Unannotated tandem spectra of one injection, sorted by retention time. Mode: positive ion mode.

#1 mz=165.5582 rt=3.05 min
143.9945 100
126.0591 79
148.0751 61
138.0663 52
158.0426 51
117.0567 43
125.0578 42
103.0256 39
107.0838 38
117.0270 38
157.0446 35
126.9875 30
138.0292 30
84.9563 29
100.0555 26
140.0455 26
136.0785 25
144.0690 25

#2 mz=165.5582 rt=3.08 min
84.9571 100
143.9911 89
118.0542 77
121.0996 61
125.9866 61
145.0363 59
150.9967 59

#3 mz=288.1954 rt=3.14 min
201.0528 100
215.1375 34
121.0128 27
84.9581 22
153.0032 19
154.0054 16
250.8860 16
184.9756 15
223.1244 15
173.0456 14
239.0976 14
286.1097 14
186.9787 13
264.0741 13
271.2148 13
85.0233 12
174.0141 12
221.1170 12

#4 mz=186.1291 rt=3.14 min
163.1134 100
127.0925 26
181.1279 24
186.1324 23
145.1018 18
164.1197 11
83.0812 8
121.0642 7
129.0986 6
163.0095 5
79.0149 4

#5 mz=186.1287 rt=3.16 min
163.1122 100
145.1030 26
181.1230 24
164.1151 17
186.1287 15
93.0311 9
127.0912 9
83.0839 5
144.9883 5

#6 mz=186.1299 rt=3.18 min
163.1138 100
145.1024 27
181.1236 21
186.1311 18
127.0903 16

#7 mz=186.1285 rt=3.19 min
163.1153 100
186.1307 35
127.0927 31
145.1047 28
181.1233 24
75.0219 11
93.0331 9
165.1106 9
163.9370 8
164.1188 8
128.0631 5
128.0890 5
129.0877 5
183.1179 5
80.9971 5
121.0640 5
127.0623 5
167.9095 5

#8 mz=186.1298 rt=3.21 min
163.1129 100
145.1016 35
186.1303 25
181.1252 23
127.0934 19
93.0336 12
144.9905 10
79.0159 8
75.0213 8
146.1042 7
165.1152 7
161.0309 6
116.9685 5
83.0819 4

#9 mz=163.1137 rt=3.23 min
149.0642 100
163.1121 82
137.0546 66
131.0495 49
151.0758 46
160.0712 43
89.0488 38
128.0472 32
140.0585 32
84.9562 30
149.0201 27
76.9953 26
105.0346 23
130.9015 22
127.0859 21

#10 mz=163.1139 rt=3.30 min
151.0648 100
140.0602 86
160.0714 84
128.0479 80
137.0555 80
149.0587 63
118.0207 54
142.0641 49
145.0980 46
105.0285 41
135.0609 36
134.9773 30
97.9884 27
127.0962 27

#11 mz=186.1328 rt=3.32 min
163.1140 100
145.1054 29
181.1225 24
127.0951 11
164.1158 11
128.0906 6
144.9897 6
75.0237 6
107.0498 5

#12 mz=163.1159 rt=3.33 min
128.0522 100
149.0629 85
160.0692 48
127.0958 47
118.0216 45
140.0560 34
145.0728 34
122.0458 29
121.0684 20
109.0139 19
90.0445 18
143.0043 18
117.0663 17
145.0939 14

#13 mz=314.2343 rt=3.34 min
314.2367 100
149.0579 81
255.1575 32
153.1251 15
144.0980 13
150.0591 12
281.1190 11
85.0228 9
194.9929 9
255.1098 8
103.0527 7
256.0764 7
157.0466 6
262.0182 6
269.1220 6
208.9958 5
212.9858 5
77.0003 5

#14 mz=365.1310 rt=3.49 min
365.1351 100
363.2027 9
323.0953 8
327.0620 7
343.8812 7
167.1075 7
255.0960 7
260.9363 7
332.6606 7
325.1898 6
327.1992 6
305.1802 6
245.0763 6
278.1046 6
317.0644 6
363.1478 6
363.2916 5

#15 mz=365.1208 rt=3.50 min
161.1309 100
353.4280 17
220.9946 15
295.0219 15
218.0225 14
363.2982 14
184.0846 14
162.1401 14
268.0401 14
330.0261 13
123.1105 12
351.2715 11
325.6758 11
341.0998 10
293.1792 9
136.0034 8
243.1003 8
273.1461 8

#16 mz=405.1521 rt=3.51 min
229.1211 100
405.1573 88
230.1173 11
199.0217 10
223.1223 6
211.0595 5
388.1466 5
193.1646 5
315.0772 5
403.1413 5
387.1403 4

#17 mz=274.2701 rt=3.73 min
181.1280 100
232.0319 86
250.9159 86
248.9944 75
147.0449 68
252.9573 64
255.8028 57

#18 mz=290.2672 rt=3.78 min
242.2434 100
159.0296 93
217.0023 56
173.9653 55
213.0491 45
216.1230 44
255.9250 44
241.9213 36
272.2631 36
90.9769 33
253.0172 33
217.1909 29

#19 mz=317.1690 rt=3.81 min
149.0591 100
151.0705 12
85.0968 9
150.0547 8
219.0538 7
230.1042 7
234.9091 7
256.2700 7
196.8904 7
213.0020 7
315.1762 6
181.0581 6
274.9101 6
290.0852 5
297.1799 5
167.0043 5
218.9135 5

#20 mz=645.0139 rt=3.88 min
645.0154 100
346.0060 39
440.9219 33
589.7052 32
546.8257 28
259.2445 25
531.9748 24
607.0283 23
457.4419 22
435.0315 21
281.9987 20
564.9828 20
123.0339 18
445.0573 18
625.0489 18
408.4932 17
499.9433 17
539.0173 17

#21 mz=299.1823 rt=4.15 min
299.1810 100
257.2487 26
239.2285 15
258.2516 15
275.2552 13
203.1751 10
283.1737 9
277.2575 9
196.0238 8
282.2271 7
277.0240 7
106.0817 7
164.9312 7
153.0019 6
183.1745 6
253.1772 6
254.1780 6

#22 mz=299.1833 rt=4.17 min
299.1846 100
221.1517 10
257.2447 7
205.1183 6
221.1908 6
127.1462 5
283.0477 5
167.1066 5
275.0910 5
284.3052 5
180.1848 4
275.2542 4

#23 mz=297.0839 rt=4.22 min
281.0509 100
283.0256 53
257.2505 52
282.0516 51
266.0200 49
149.0507 37
225.9581 35
223.1646 31
261.0668 31
239.2367 30
279.0155 30
279.2774 29
141.0911 27
283.0527 26
236.1218 25
181.1567 24
254.0588 24
265.0264 24

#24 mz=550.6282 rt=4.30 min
550.6330 100
400.0165 12
445.1796 9
350.8970 8
197.1835 7
366.8475 7
408.8349 7
443.0065 7
535.5750 7
489.0551 7
511.3472 6
205.0905 6
256.9340 6
305.2458 6
299.1120 5
488.5888 5
247.8957 5
441.1030 5

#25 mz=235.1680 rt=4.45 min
235.1714 100
203.1356 8
217.1438 7
124.0816 6
194.9945 6
229.9741 5
159.0231 5

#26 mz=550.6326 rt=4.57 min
550.6319 100
337.0997 6
156.9881 5
298.3433 5
393.0528 5
240.9617 4
527.9977 4
534.1009 4
236.9926 4
432.9230 4
454.8829 3
464.8116 3
282.9601 3
512.9525 3
425.7382 3
447.0860 3
312.8763 3
542.4037 3

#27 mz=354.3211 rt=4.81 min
331.3019 100
354.3174 48
313.2921 44
332.3088 27
99.0603 14
332.9871 13
313.2651 12
152.0739 11
349.3184 10
272.8684 10
136.0907 9
280.2208 9
132.0898 8
329.2750 8
333.3097 8
144.0906 7
201.9217 7
293.0047 7

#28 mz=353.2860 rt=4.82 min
331.3018 100
313.2871 42
147.0798 20
314.2913 19
353.2909 18
131.0872 16
351.2635 13
149.1076 13
302.1063 12
309.0184 12
288.8908 11
334.1788 11
237.0072 10
303.9264 10
113.0726 9
171.1139 9
115.0810 9
125.1344 9

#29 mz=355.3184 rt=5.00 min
331.3003 100
332.3074 45
313.2943 37
131.0844 15
117.0708 13
314.2903 10
353.2878 9
75.0205 9
349.3167 8
267.2607 7
167.1761 6
101.0388 6
130.0635 6
329.2863 6
333.2894 6
113.0747 5
267.1046 5
77.0026 5

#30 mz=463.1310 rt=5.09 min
223.0648 100
297.0855 57
299.0596 49
300.0612 36
355.0688 31
225.0504 23
281.0498 22
226.0466 19
224.0645 15
285.0192 14
227.0357 10
286.0100 10
372.1020 9
371.0964 9
371.1240 9
356.0718 8
357.0598 8
281.0838 7

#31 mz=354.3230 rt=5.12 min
331.3023 100
354.3181 55
332.3071 33
313.2923 22
295.2826 13
245.2283 9
285.2622 9
117.0699 8
99.0568 7
131.0880 7
333.3029 7
181.1398 6
95.0139 5
147.0829 5
350.3024 5
90.0581 5
75.0221 4
129.0840 4

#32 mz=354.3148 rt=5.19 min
331.3065 100
313.2898 40
332.3068 36
295.2840 23
349.3186 20
117.0672 18
338.3480 15
99.0594 13
113.0750 13
141.1102 13
77.0018 13
313.3251 12
314.2967 12
131.0911 11
115.0524 10
129.0687 10
261.2185 9
350.3130 9

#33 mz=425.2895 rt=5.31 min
425.2903 100
341.1951 8
311.2532 7
137.0560 7
367.2008 7
321.9272 6
197.0666 6
396.8661 6
383.0040 6
383.1923 6
251.1255 5
180.9873 5
242.8522 5
423.2326 5
243.0281 5
265.1683 5
237.0569 5
188.0267 4

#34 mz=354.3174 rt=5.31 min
331.3060 100
354.3203 58
332.3048 30
313.2946 28
77.0025 18
149.1017 17
78.0029 16
95.0112 14
349.3133 14
99.0578 12
117.0677 12
147.0812 11
333.3191 9
89.0376 9
97.1009 8
245.2331 7
285.2472 7
103.0556 7

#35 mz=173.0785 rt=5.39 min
173.0759 100
151.9559 9
141.9009 8
133.9290 7
156.0989 7
125.9622 6
155.0567 5

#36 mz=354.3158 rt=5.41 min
331.3042 100
332.3056 46
354.3159 39
313.2971 31
333.3124 20
349.3139 18
295.2786 15
350.3101 13
117.0688 11
296.2860 11
314.2893 11
76.9982 10
121.0647 10
351.3113 9
281.2387 8
317.0602 7
311.1948 6
329.3025 6

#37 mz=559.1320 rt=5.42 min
559.1323 100
373.0933 6
357.0688 4
374.1003 4
224.0654 3
372.1027 3
299.0630 2
375.1115 2
225.0671 2
285.0094 2
300.0809 2
223.0672 2
227.0424 1
371.0990 1
355.0686 1
115.9559 1
287.0036 1
374.9776 1

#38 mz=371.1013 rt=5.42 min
355.0702 100
285.0037 47
356.0702 37
286.0110 21
299.0656 20
371.0991 18
281.0510 16
266.9940 14
91.0525 12
282.0530 11
268.9923 10
300.0578 9
303.0219 9
283.0373 9
223.0114 8
369.2462 8
286.0408 8
285.1215 6

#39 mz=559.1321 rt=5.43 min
559.1319 100
373.1055 7
225.0603 3
357.0694 3
372.1006 3
299.0636 2
374.1056 2
223.0625 2
356.0697 2
226.0444 2
371.1065 2
301.0589 1
375.0876 1
355.0695 1
358.0643 1
447.1057 1
297.0894 1
359.0784 1

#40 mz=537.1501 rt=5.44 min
355.0705 100
371.1036 96
223.0647 58
356.0731 50
372.0998 26
285.0094 25
225.0424 20
299.0591 18
281.0494 18
357.0726 16
287.0009 9
286.0108 9
445.1209 8
429.0938 8
300.0633 8
373.1075 8
226.0394 7
297.0712 7

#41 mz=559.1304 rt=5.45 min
559.1311 100
131.0694 5
373.0899 5
226.0670 4
374.1039 4
355.0615 4
372.0993 4
371.1964 3
299.0698 3
225.0423 3
289.0019 3
224.0546 2
525.0958 2
390.8414 2
298.0766 2
317.1082 2
406.7729 2
415.0406 2

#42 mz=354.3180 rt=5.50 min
331.3026 100
354.3199 53
313.2885 44
77.0022 18
332.3066 17
141.1090 14
131.0840 12
93.0351 11
295.3031 11
85.0968 9
145.0995 9
311.1966 9
95.0125 9
135.0861 8
314.2942 7
151.0357 7
205.0168 7
251.2782 6

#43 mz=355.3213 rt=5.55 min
331.3036 100
313.2906 77
355.3220 44
332.3058 42
77.0010 39
99.0733 23
349.3292 21
75.0209 21
85.0402 15
127.0927 15
147.0819 13
267.1319 13
314.2914 12
333.3302 12
353.2849 11
113.0736 11
103.0742 10
310.9476 10

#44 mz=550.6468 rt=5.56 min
298.3492 100
302.2001 53
329.8648 44
289.0840 40
311.1436 40
349.1943 38
184.9940 35
426.2495 35
535.1306 34
237.9572 32
256.2199 31
437.1188 31
509.0189 31
548.3388 31
305.1395 28
503.2738 28
210.0799 26
378.2746 26

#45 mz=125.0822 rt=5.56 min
116.9673 100

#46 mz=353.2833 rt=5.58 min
331.3047 100
313.2928 27
117.0698 20
147.0803 18
332.3069 15
131.0890 13
95.0111 7
111.0547 7
295.2803 7
349.3033 7
314.2926 6
113.0755 6
351.2630 6
331.2627 5
310.9641 5
163.1164 5
293.1214 5
176.9527 4

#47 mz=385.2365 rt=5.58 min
385.2384 100
324.3257 30
319.2542 24
201.1693 23
361.2454 23
287.7875 20
179.0645 20
338.3231 20
158.9629 18
343.8619 18
339.3528 17
383.3153 17
353.8306 16
271.9116 15
326.8057 15
254.2477 14

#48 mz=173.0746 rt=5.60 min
173.0777 100
133.9259 18
154.9303 7
151.9396 6

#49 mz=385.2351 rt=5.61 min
385.2383 100
95.0851 8
383.3316 7
232.8677 7
383.2703 7
363.8178 6
338.3441 6
355.0106 6
383.1821 6
100.0737 5
232.1393 5
237.2195 5
261.1553 5
90.9741 5
339.3405 4
321.3175 4
287.1280 4

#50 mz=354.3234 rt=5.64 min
331.3017 100
354.3201 60
313.2881 23
332.3068 20
131.0863 11
117.0726 11
314.2956 11
76.9999 9
89.0390 9
147.0818 8
129.0698 8
295.2816 8
95.0142 7
114.0801 6
113.0787 5
349.3183 5
93.0326 5
333.3038 4

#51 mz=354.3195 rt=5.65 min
331.3044 100
354.3201 55
99.0595 54
313.2921 53
332.3050 40
296.2844 18
295.2816 16
95.0127 16
314.3076 16
113.0786 14
129.0651 14
101.0445 13
79.0163 13
349.3293 12
147.0812 11
75.0178 11
167.1236 10
351.8367 9

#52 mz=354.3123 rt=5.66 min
331.3015 100
313.2919 40
332.3076 28
147.0834 15
349.3141 14
295.2858 13
131.0862 11
75.0191 10
95.0143 10
113.0679 8
99.0587 8
129.0682 8
314.2973 7
118.0752 7
297.2921 7
189.0143 6
77.0022 6
117.0672 6

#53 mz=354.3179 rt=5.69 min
331.3057 100
313.2937 73
354.3198 68
332.3057 35
295.2851 26
117.0734 25
314.3028 19
349.3116 18
76.9963 17
101.0417 17
149.1314 11
178.0521 9
311.2908 9
123.0732 9
143.0882 8
332.3407 8
351.1915 8
113.0763 8

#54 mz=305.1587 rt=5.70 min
305.1577 100
262.8909 13
167.9917 9
258.1219 7
107.9657 6
244.0302 6
224.1289 5
252.9100 5
234.8939 5
298.9120 5

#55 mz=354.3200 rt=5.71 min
331.3024 100
313.2915 50
354.3199 37
332.3073 25
117.0706 15
77.0022 10
113.0759 8
95.0096 7
295.2777 7
145.1020 7
75.0225 5
331.2443 5
165.0932 5
141.1028 4
103.0715 4

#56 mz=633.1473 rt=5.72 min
633.1541 100
447.1361 14
371.0957 10
371.3253 9
244.0387 8
358.8556 8
224.0728 8
356.0721 8
375.1200 8
449.3008 8
223.0605 8
375.0917 8
373.0935 7
357.0713 7
328.0677 6
337.1100 6
485.2616 6
630.2708 6

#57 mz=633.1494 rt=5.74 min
633.1500 100
373.1002 15
223.0619 9
357.0652 9
372.0967 8
356.0722 7
299.0758 5
355.0691 5
374.0979 4
361.0348 4
358.0684 4
431.0900 4
225.0606 3
371.1010 3
447.1146 3
297.0794 3
298.0966 3
285.0069 3

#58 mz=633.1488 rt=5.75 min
633.1490 100
373.1023 9
357.0724 8
355.0708 7
223.0638 6
356.0715 6
371.1048 5
372.0975 5
447.1200 5
358.0668 4
225.0576 4
287.0058 4
374.0948 4
285.0084 3
299.0729 3
448.1263 3
431.0872 3
375.0958 2

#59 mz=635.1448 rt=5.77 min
633.1442 100
635.1494 45
337.1061 14
633.2515 12
238.2206 10
501.0084 9
614.1152 8
211.0897 7
350.0765 7
537.4758 7
632.1093 7
286.9149 7
615.3525 7
367.2175 6
499.4029 6
203.1145 6
298.0742 6
161.0957 6

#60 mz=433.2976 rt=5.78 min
433.2981 100
197.0095 17
194.9948 14
281.1075 13
249.0728 10
283.0726 9
180.9857 8
179.0011 6
299.0297 6
351.1854 6
199.0022 6
354.8106 6
298.1460 5
196.9786 5
431.3105 5
212.9994 4
267.0937 4
216.9962 4

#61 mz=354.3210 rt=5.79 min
331.3023 100
313.2881 29
332.3070 18
295.2855 15
349.3226 15
147.0823 13
131.0848 11
314.2986 9
77.0009 7
333.3082 7
129.0723 7
139.1426 7
117.0717 6
149.0972 6
101.0391 6
121.0711 5
311.2733 5
229.2132 5

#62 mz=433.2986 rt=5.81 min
433.2997 100
194.9996 16
179.0026 15
180.9814 14
197.0068 12
281.1043 9
297.0995 9
251.0805 8
305.1473 8
230.0041 8
171.0269 7
213.0004 7
210.9955 7
377.2426 7
386.2299 7
215.0037 6
269.0839 6
347.8289 6

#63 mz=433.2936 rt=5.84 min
433.2988 100
283.0867 17
179.0043 15
351.1818 13
213.0060 13
281.1070 12
166.9869 10
196.9753 8
229.0033 8
267.0899 7
149.0183 7
194.9982 6
319.1151 6
417.2938 6
180.9748 6
182.9814 6
229.9776 6
269.0929 6

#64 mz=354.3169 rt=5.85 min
331.3039 100
354.3185 46
313.2926 30
332.3072 26
131.0851 20
314.2888 11
95.0131 10
147.0777 9
349.3110 7
75.0241 6
295.2778 6
77.0032 5
129.0720 5
315.2987 5
217.1941 4
308.0647 4
127.0753 4

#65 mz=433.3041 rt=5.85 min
213.0063 100
179.0016 90
351.1714 75
155.1099 62
250.0786 62
285.0959 62
197.0136 59
283.0988 59
228.9932 51
276.7923 51
199.9910 46
212.9805 46
198.9820 43
231.0169 43
279.0910 43
228.8901 41
267.0799 41
281.1053 41

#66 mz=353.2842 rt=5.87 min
331.3014 100
313.2949 21
349.3041 11
117.0707 10
295.2922 10
101.0385 8
184.0633 8
351.2436 8
195.1992 7
135.1136 6
315.2976 6
332.3117 6
335.2026 6
234.9085 5
113.0745 5
77.0021 5
99.0581 5
133.0784 5

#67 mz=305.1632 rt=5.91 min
280.9030 100
300.9104 73
262.8889 70
282.8979 46
207.0704 43
139.9960 40
83.0813 39
254.9025 39
216.8842 34
173.0759 31
175.1508 31
211.8674 31
222.9794 31
300.8815 31
260.2990 30
303.1404 30
208.9492 28
263.1508 28

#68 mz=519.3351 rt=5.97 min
459.2990 100
347.1766 89
403.2399 47
481.2868 23
291.1175 20
235.0555 18
348.1876 14
460.3054 13
482.2852 12
404.2448 11
292.1194 10
190.9061 9
461.3168 7
337.1140 7
488.8943 5
482.3241 5
407.8961 5
405.2418 4

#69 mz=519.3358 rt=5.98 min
459.3024 100
347.1752 74
403.2412 70
460.3036 41
291.1120 36
481.2857 30
348.1801 25
404.2458 18
235.0506 15
348.1393 9
349.1913 8
259.2156 7
460.2552 6
337.0930 6
356.0525 6
405.2213 6
237.0176 6
174.9555 5

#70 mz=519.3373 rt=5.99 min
347.1774 100
459.3057 57
403.2358 47
460.3006 45
291.1095 16
405.2468 14
348.1871 12
235.8798 10
454.7815 10
481.2754 10
241.0976 8
337.1103 7
493.8326 6
349.2058 6
425.2906 6
262.8966 6
479.0241 6
407.2176 6

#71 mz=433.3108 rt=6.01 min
197.0124 100
178.9989 85
180.9783 77
213.0197 73
267.0950 73
194.9939 66
268.0917 66
198.9906 65
281.0976 54
214.0066 51
345.1583 51
389.9457 47
347.2625 46
293.0071 43
390.0168 42
159.1139 41
249.0108 41
279.0868 38

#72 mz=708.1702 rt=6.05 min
708.1666 100
372.1081 11
447.1132 10
373.1059 10
357.0676 7
301.0563 6
355.0707 6
298.0775 6
358.0660 6
223.0606 5
356.0829 5
431.0796 5
374.1126 5
224.0679 5
227.0450 5
446.1284 4
361.0288 4
302.0516 4

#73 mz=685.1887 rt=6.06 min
355.0714 100
429.0906 93
371.1028 83
359.0289 77
223.0631 71
445.1241 60
430.0892 38
299.0615 28
372.1079 24
356.0706 23
281.0513 22
373.0962 21
225.0434 19
431.0863 19
285.0096 17
167.0544 15
361.0288 15
267.0020 15

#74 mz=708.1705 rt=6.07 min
708.1696 100
357.0698 10
373.0993 7
372.1061 7
355.0682 7
356.0774 5
432.0918 4
374.0945 4
358.0684 4
361.0281 4
359.0379 4
299.0948 3
448.1165 3
431.0799 3
375.0958 3
447.1125 3
223.0628 3
268.9934 3

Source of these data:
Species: Homo sapiens
Instrument: maXis
Material: urine
Clinical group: healthy
Project: DrugMetabolism
